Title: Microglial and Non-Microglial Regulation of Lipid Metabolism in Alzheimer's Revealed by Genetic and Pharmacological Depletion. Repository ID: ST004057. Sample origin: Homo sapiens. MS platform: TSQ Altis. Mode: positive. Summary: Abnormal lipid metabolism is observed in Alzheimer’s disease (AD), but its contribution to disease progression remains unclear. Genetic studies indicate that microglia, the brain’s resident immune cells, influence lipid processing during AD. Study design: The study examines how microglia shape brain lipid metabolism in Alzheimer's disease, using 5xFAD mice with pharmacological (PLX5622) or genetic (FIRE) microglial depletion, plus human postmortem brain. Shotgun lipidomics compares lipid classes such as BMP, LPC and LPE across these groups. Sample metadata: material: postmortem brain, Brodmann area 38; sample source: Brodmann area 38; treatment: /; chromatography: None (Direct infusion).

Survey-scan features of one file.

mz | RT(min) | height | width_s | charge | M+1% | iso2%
558.4 | 0.03 | 1.0e5 | 4 | - | - | -
587.1 | 0.03 | 7.5e4 | 8 | - | - | -
554.3 | 0.03 | 6.8e4 | 3 | - | - | -
511.3 | 0.04 | 9.6e4 | 3 | - | - | -
252.1 | 0.04 | 9.1e4 | 3 | - | - | -
552.4 | 0.04 | 8.3e4 | 3 | - | - | -
386.8 | 0.04 | 7.9e4 | 6 | - | - | -
433.3 | 0.04 | 7.7e4 | 5 | - | - | -
432.4 | 0.04 | 6.8e4 | 6 | - | - | -
579.6 | 0.04 | 5.2e4 | 7 | - | - | -
387.3 | 0.04 | 3.7e4 | 4 | - | - | -
368.3 | 0.04 | 1.3e4 | 3 | - | - | -
316.1 | 0.05 | 4.6e4 | 3 | - | - | -
439.7 | 0.05 | 2.6e4 | 2 | - | - | -
395.6 | 0.05 | 1.1e4 | 6 | - | - | -
300.2 | 0.07 | 1.1e5 | 3 | - | - | -
537.3 | 0.07 | 9.9e4 | 4 | - | - | -
534.4 | 0.07 | 9.2e4 | 4 | - | - | -
492.3 | 0.07 | 8.0e4 | 5 | - | - | -
266.2 | 0.07 | 7.9e4 | 3 | - | - | -
488.3 | 0.07 | 5.8e4 | 6 | - | - | -
445.2 | 0.07 | 5.7e4 | 3 | - | - | -
358.3 | 0.07 | 5.3e4 | 3 | - | - | -
443.3 | 0.07 | 4.3e4 | 3 | - | - | -
444.1 | 0.07 | 3.5e4 | 3 | - | - | -
362.2 | 0.07 | 3.3e4 | 6 | - | - | -
357.4 | 0.07 | 3.2e4 | 3 | - | - | -
314.3 | 0.07 | 2.5e4 | 4 | - | - | -
371.2 | 0.08 | 8.9e4 | 5 | - | - | -
372.1 | 0.08 | 8.7e4 | 3 | - | - | -
373.1 | 0.08 | 8.3e4 | 4 | - | - | -
457.2 | 0.08 | 5.6e4 | 4 | - | - | -
431.2 | 0.08 | 5.3e4 | 3 | - | - | -
500.6 | 0.08 | 3.5e4 | 6 | - | - | -
434.8 | 0.08 | 3.2e4 | 4 | - | - | -
435.5 | 0.08 | 1.9e4 | 2 | - | - | -
430.6 | 0.08 | 1.6e4 | 3 | - | - | -
345.1 | 0.09 | 9.7e4 | 3 | - | - | -
571.4 | 0.09 | 9.2e4 | 3 | - | - | -
371.0 | 0.09 | 8.5e4 | 6 | - | - | -
512.0 | 0.09 | 8.1e4 | 5 | - | - | -
548.2 | 0.09 | 7.8e4 | 2 | - | - | -
407.1 | 0.09 | 7.1e4 | 2 | - | - | -
291.1 | 0.09 | 6.9e4 | 3 | - | - | -
499.4 | 0.09 | 5.2e4 | 5 | - | - | -
594.7 | 0.09 | 4.5e4 | 18 | - | - | -
415.6 | 0.09 | 3.1e4 | 5 | - | - | -
498.9 | 0.09 | 3.1e4 | 4 | - | - | -
573.2 | 0.09 | 2.9e4 | 6 | - | - | -
384.0 | 0.09 | 2.7e4 | 6 | - | - | -
450.4 | 0.09 | 1.8e4 | 2 | - | - | -
442.0 | 0.09 | 1.6e4 | 7 | - | - | -
468.3 | 0.09 | 1.6e4 | 2 | - | - | -
575.5 | 0.11 | 1.1e5 | 5 | - | - | -
517.4 | 0.11 | 1.0e5 | 3 | - | - | -
592.5 | 0.11 | 9.1e4 | 4 | - | - | -
406.4 | 0.11 | 8.7e4 | 5 | - | - | -
516.3 | 0.11 | 8.1e4 | 3 | - | - | -
399.9 | 0.11 | 7.9e4 | 4 | - | - | -
274.2 | 0.11 | 7.8e4 | 3 | - | - | -
376.2 | 0.11 | 7.7e4 | 4 | - | - | -
402.3 | 0.11 | 7.7e4 | 5 | - | - | -
212.1 | 0.11 | 6.6e4 | 6 | - | - | -
578.7 | 0.11 | 5.7e4 | 5 | - | - | -
515.3 | 0.11 | 5.6e4 | 5 | - | - | -
574.9 | 0.11 | 5.2e4 | 5 | - | - | -
403.1 | 0.11 | 4.4e4 | 3 | 1 | 32 | -
401.2 | 0.11 | 3.7e4 | 3 | - | - | -
423.3 | 0.11 | 3.3e4 | 9 | - | - | -
294.1 | 0.11 | 1.5e4 | 3 | - | - | -
392.3 | 0.11 | 1.1e4 | 3 | - | - | -
525.3 | 0.12 | 1.1e5 | 3 | - | - | -
526.3 | 0.12 | 9.9e4 | 3 | - | - | -
375.2 | 0.12 | 9.3e4 | 2 | - | - | -
421.2 | 0.12 | 9.0e4 | 3 | - | - | -
252.1 | 0.12 | 8.2e4 | 5 | - | - | -
420.2 | 0.12 | 7.3e4 | 4 | - | - | -
312.2 | 0.12 | 7.2e4 | 3 | - | - | -
527.3 | 0.12 | 6.4e4 | 3 | - | - | -
422.0 | 0.12 | 4.1e4 | 4 | - | - | -
374.3 | 0.12 | 2.5e4 | 3 | - | - | -
521.7 | 0.12 | 2.0e4 | 11 | - | - | -
448.5 | 0.12 | 1.9e4 | 7 | - | - | -
282.3 | 0.12 | 1.3e4 | 5 | - | - | -
353.1 | 0.13 | 7.8e4 | 5 | - | - | -
328.2 | 0.13 | 6.8e4 | 5 | - | - | -
332.2 | 0.13 | 6.7e4 | 3 | - | - | -
538.2 | 0.13 | 4.2e4 | 6 | - | - | -
478.9 | 0.13 | 1.9e4 | 6 | - | - | -
467.9 | 0.13 | 1.6e4 | 3 | - | - | -
423.6 | 0.13 | 1.5e4 | 6 | - | - | -
481.7 | 0.13 | 1.1e4 | 9 | - | - | -
484.8 | 0.13 | 9.8e3 | 6 | - | - | -
555.2 | 0.15 | 8.9e4 | 5 | - | - | -
581.9 | 0.15 | 8.3e4 | 4 | - | - | -
463.2 | 0.15 | 3.3e4 | 6 | - | - | -
565.4 | 0.16 | 1.1e5 | 5 | - | - | -
564.4 | 0.16 | 1.0e5 | 5 | - | - | -
555.7 | 0.16 | 1.0e5 | 4 | - | - | -
457.3 | 0.16 | 9.8e4 | 5 | - | - | -
